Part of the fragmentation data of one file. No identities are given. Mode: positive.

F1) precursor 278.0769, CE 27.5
mz,intensity
131.1307,2
143.8798,1
263.0595,2
278.0810,100

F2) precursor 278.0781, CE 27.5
mz,intensity
51.9802,1
121.9756,1
150.0508,1
178.9596,1
248.0713,2
278.0811,100

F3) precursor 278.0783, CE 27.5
mz,intensity
55.8945,2
278.0808,100

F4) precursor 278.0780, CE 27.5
mz,intensity
79.0295,1
104.9956,1
109.1072,1
165.0546,1
263.0555,1
278.0812,100

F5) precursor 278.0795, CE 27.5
mz,intensity
61.7589,1
68.6772,1
69.3352,1
151.4464,1
232.0562,1
263.0579,1
278.0811,100

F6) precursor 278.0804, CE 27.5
mz,intensity
77.9198,1
241.9199,1
255.8901,1
263.0581,2
278.0811,100

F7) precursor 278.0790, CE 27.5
mz,intensity
81.1020,1
90.0251,2
155.8401,2
196.8982,2
278.0811,100

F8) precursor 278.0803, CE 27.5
mz,intensity
65.7281,2
85.3158,2
143.7580,2
191.0723,2
263.0571,2
278.0812,100

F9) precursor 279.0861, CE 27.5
mz,intensity
111.0444,10
145.0647,16
147.0442,16
154.0260,16
169.0497,39
173.0597,15
177.0546,18
189.0547,14
193.0497,14
201.0549,16
207.0650,30
219.0647,13
219.0817,11
229.0491,11
231.0287,11
233.0793,26
235.0596,15
236.0835,25
247.0603,11
251.1064,17
261.0751,54
279.0820,100

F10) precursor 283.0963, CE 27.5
mz,intensity
181.0496,1
281.0805,1
283.0963,100

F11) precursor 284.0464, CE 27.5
mz,intensity
219.0199,8
243.0201,9
261.0304,100

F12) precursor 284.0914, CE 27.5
mz,intensity
55.0187,1
195.0791,1
196.0855,1
223.0737,2
235.0748,1
238.0845,1
241.0861,5
251.0675,3
252.0746,1
269.0805,8
273.8221,1
284.0906,100

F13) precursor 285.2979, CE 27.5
mz,intensity
55.9883,1
57.0708,1
71.0865,1
72.0891,1
98.1037,1
114.8983,1
204.1919,1
285.2980,100

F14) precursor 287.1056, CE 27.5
mz,intensity
82.0658,8
88.0399,6
91.0547,3
94.0655,14
121.0650,29
122.0684,26
148.0763,5
151.0211,7
153.0370,11
165.0785,60
166.0321,100
181.0317,20
198.0582,13
204.0650,3
207.0476,26
208.0972,7
216.0650,3
226.1073,12
253.0533,8
269.1136,8
270.0784,18
287.1031,57

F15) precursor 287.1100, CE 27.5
mz,intensity
64.9726,1
70.0658,1
99.0803,1
102.0230,1
184.9777,1
269.0985,1
277.9576,1
287.1100,100

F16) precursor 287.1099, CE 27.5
mz,intensity
110.9285,1
197.0666,1
271.3264,1
287.1099,100

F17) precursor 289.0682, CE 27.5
mz,intensity
50.0448,7
70.0660,14
81.0652,8
90.0057,9
254.8219,10
257.1221,12
289.0652,100

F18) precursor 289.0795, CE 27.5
mz,intensity
55.9915,4
84.0811,29
97.1246,4
169.0363,4
199.1090,6
267.0002,4
289.0796,100

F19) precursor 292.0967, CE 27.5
mz,intensity
264.1006,1
277.0729,2
292.0965,100

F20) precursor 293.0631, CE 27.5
mz,intensity
84.9775,3
209.0455,3
267.2624,4
293.0631,100

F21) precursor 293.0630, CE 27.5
mz,intensity
114.0552,4
143.0183,4
161.0294,4
187.0451,4
275.0621,3
282.7462,3
293.0631,100

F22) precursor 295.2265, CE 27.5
mz,intensity
55.0551,26
67.0551,54
69.0706,35
71.0863,25
72.0451,22
79.0550,33
81.0706,66
83.0498,20
83.0864,37
93.0705,50
95.0861,50
99.0810,23
107.0858,26
109.1018,24
121.1013,27
133.1014,24
135.1169,20
147.1171,21
179.1428,23
254.2473,92
277.2152,100
295.2229,65

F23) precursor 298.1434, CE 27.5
mz,intensity
124.0831,1
162.1026,3
163.1058,1
166.0719,1
191.0934,1
192.0882,1
206.0673,1
208.0829,1
210.1001,1
223.0697,1
237.0852,1
238.0932,3
254.0811,1
255.1252,1
266.0897,8
268.0950,2
280.0963,1
280.2830,1
282.1121,1
283.0904,6
283.1194,21
298.1423,100

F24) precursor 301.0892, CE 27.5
mz,intensity
100.9880,1
121.0651,8
122.0685,9
150.0907,1
157.9078,1
199.0434,1
283.1365,9
301.0893,100

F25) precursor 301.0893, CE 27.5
mz,intensity
121.0652,9
122.0684,15
150.0911,1
151.0947,1
199.0446,1
265.1262,1
283.1365,14
301.0895,100

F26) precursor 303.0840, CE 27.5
mz,intensity
83.0500,18
84.0816,20
115.0256,15
115.8979,15
121.0650,18
122.0684,30
159.0511,29
190.9269,17
201.0608,29
203.0410,24
213.0608,60
221.0513,100
285.1417,24

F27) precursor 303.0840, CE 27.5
mz,intensity
51.7213,5
85.7193,7
87.2260,6
128.1230,7
151.5739,6
197.9981,8
303.0830,100

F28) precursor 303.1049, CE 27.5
mz,intensity
119.0192,13
131.0190,12
137.0595,6
138.0645,3
141.0524,5
145.0347,4
155.0190,12
159.0505,13
164.0707,4
173.0297,16
177.0612,21
183.0504,6
187.0444,3
201.0610,100
203.0399,4
213.0609,66
215.0771,6
219.0706,26
221.0514,6
225.0604,5
231.0716,25
243.0708,27

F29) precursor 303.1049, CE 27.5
mz,intensity
119.0196,4
122.0685,2
131.0196,4
137.0600,4
138.0635,2
140.0715,5
155.0193,4
159.0508,2
173.0302,6
177.0615,7
183.0521,1
201.0606,40
203.0396,2
213.0607,26
215.0775,2
219.0713,12
221.0519,6
225.0617,5
231.0714,10
243.0714,12
285.1440,2
303.1038,100

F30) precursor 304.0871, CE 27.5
mz,intensity
111.8931,8
122.1585,8
304.0867,100

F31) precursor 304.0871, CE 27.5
mz,intensity
111.8931,8
122.1585,8
304.0867,100

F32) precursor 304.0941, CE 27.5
mz,intensity
87.1032,1
174.1539,1
289.0738,3
304.0967,100

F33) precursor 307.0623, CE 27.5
mz,intensity
219.0200,7
243.0194,9
261.0305,100
284.0463,6

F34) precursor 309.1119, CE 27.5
mz,intensity
59.0500,22
81.0706,4
85.0289,5
129.0700,33
145.0287,7
177.0546,13
203.0857,10
206.0727,9
221.0961,21
231.0793,6
234.0679,15
235.0757,4
248.0834,6
249.0910,27
250.0985,5
251.0692,7
266.0929,8
277.0853,17
279.0657,5
281.1173,83
294.0884,15
309.1145,100

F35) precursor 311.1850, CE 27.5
mz,intensity
67.0551,52
69.0706,66
71.0499,26
79.0551,40
81.0706,68
83.0862,23
91.0547,26
93.0704,77
95.0860,49
97.0653,60
99.0444,35
105.0703,39
107.0860,47
109.1015,31
119.0854,30
121.1017,31
131.0855,23
133.1013,24
135.1168,78
153.1275,23
275.2010,49
311.1880,100

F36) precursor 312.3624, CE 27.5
mz,intensity
57.0708,2
58.0660,1
60.0817,9
71.0864,1
85.1016,1
312.3622,100

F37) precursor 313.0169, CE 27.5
mz,intensity
63.3566,31
86.8367,43
101.8198,37
129.5738,39
140.8881,41
153.4066,47
154.6408,42
168.2577,47
173.9291,44
188.5969,38
313.0160,100

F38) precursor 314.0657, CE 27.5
mz,intensity
58.0660,5
164.0706,7
191.0942,9
224.0704,3
255.0519,12
270.0747,60
296.0544,3
297.0571,3
314.0649,100

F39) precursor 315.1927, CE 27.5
mz,intensity
99.9935,1
121.1013,1
156.8435,1
193.2462,1
244.0434,1
253.7883,1
315.1931,100

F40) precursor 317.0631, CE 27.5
mz,intensity
123.1040,3
147.9667,4
250.8025,4
303.0398,4
317.0616,100

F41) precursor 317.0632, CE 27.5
mz,intensity
62.6457,4
80.2052,4
143.2702,4
186.0062,4
317.0623,100

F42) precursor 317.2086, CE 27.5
mz,intensity
56.0064,1
79.0557,1
197.2509,2
317.2092,100

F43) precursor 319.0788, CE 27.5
mz,intensity
50.5663,3
52.6165,3
58.7197,3
71.4296,3
75.2231,4
143.0798,3
215.6715,4
319.0786,100

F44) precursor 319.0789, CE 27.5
mz,intensity
59.0116,4
183.0126,5
199.0276,8
217.0386,6
319.0782,100

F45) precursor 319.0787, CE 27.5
mz,intensity
86.0353,4
150.1553,4
279.1834,4
319.0789,100

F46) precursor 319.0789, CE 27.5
mz,intensity
88.0013,3
140.1071,83
164.9778,4
166.0865,6
177.9094,4
191.8847,5
217.0383,7
234.9891,4
235.1448,5
301.1202,4
301.1720,4
319.0784,100

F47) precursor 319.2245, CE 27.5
mz,intensity
56.9803,4
59.9108,5
59.9138,4
60.0453,8
70.8931,4
71.0864,5
80.1048,4
81.0707,9
93.0703,5
100.9508,4
163.9756,4
182.0496,5
319.2240,100

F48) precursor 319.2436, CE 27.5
mz,intensity
60.0452,1
78.0721,1
162.1021,1
199.7828,1
319.2440,100

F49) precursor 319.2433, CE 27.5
mz,intensity
60.0452,1
67.0550,1
67.9350,1
319.2436,100

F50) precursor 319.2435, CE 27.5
mz,intensity
83.0913,1
128.9957,1
319.2440,100

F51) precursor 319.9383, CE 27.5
mz,intensity
249.0791,4
262.0858,10
264.1017,6
277.0732,13
290.0808,18
292.0965,100
318.0762,21

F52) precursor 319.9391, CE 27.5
mz,intensity
234.0910,4
262.0855,11
264.1024,4
277.0726,11
290.0806,17
292.0966,100
318.0760,19

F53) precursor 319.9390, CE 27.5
mz,intensity
262.0858,11
264.1017,6
277.0731,13
290.0808,18
291.0880,4
292.0966,100
318.0766,21

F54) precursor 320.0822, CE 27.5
mz,intensity
72.0818,3
98.9759,4
151.9708,2
207.0174,3
320.0828,100

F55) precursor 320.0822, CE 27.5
mz,intensity
72.0818,3
98.9759,4
151.9708,2
207.0174,3
320.0828,100

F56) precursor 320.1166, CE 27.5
mz,intensity
56.9654,4
81.0703,4
93.0706,3
98.0606,3
98.9759,40
105.0704,3
107.0857,4
116.9862,35
119.0856,3
120.0811,4
121.1016,3
134.9966,19
163.1118,16
255.0912,3
273.1009,4
277.0737,4
279.0900,23
290.0793,5
292.0962,43
297.1006,100
315.1112,34
318.0766,19

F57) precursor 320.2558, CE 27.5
mz,intensity
124.0210,1
166.8826,1
182.8467,1
186.0232,1
194.9038,1
290.0802,2
292.0966,11
305.0683,2
312.0753,2
318.0755,2
320.2560,100

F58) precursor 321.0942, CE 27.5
mz,intensity
109.0067,3
121.0648,5
264.7679,4
301.7834,3
321.0957,100

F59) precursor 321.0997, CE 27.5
mz,intensity
109.1014,2
275.0933,8
278.0807,6
292.0968,73
293.0984,2
304.0965,19
306.0766,7
313.0830,3
318.0756,4
319.0792,4
321.0981,100

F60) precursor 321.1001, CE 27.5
mz,intensity
275.0939,4
278.0811,8
291.0889,3
292.0964,67
304.0967,20
306.0750,9
318.0750,6
319.0796,3
321.0983,100

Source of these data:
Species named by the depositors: Coptis chinensis
Acquired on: Q Exactive
Project: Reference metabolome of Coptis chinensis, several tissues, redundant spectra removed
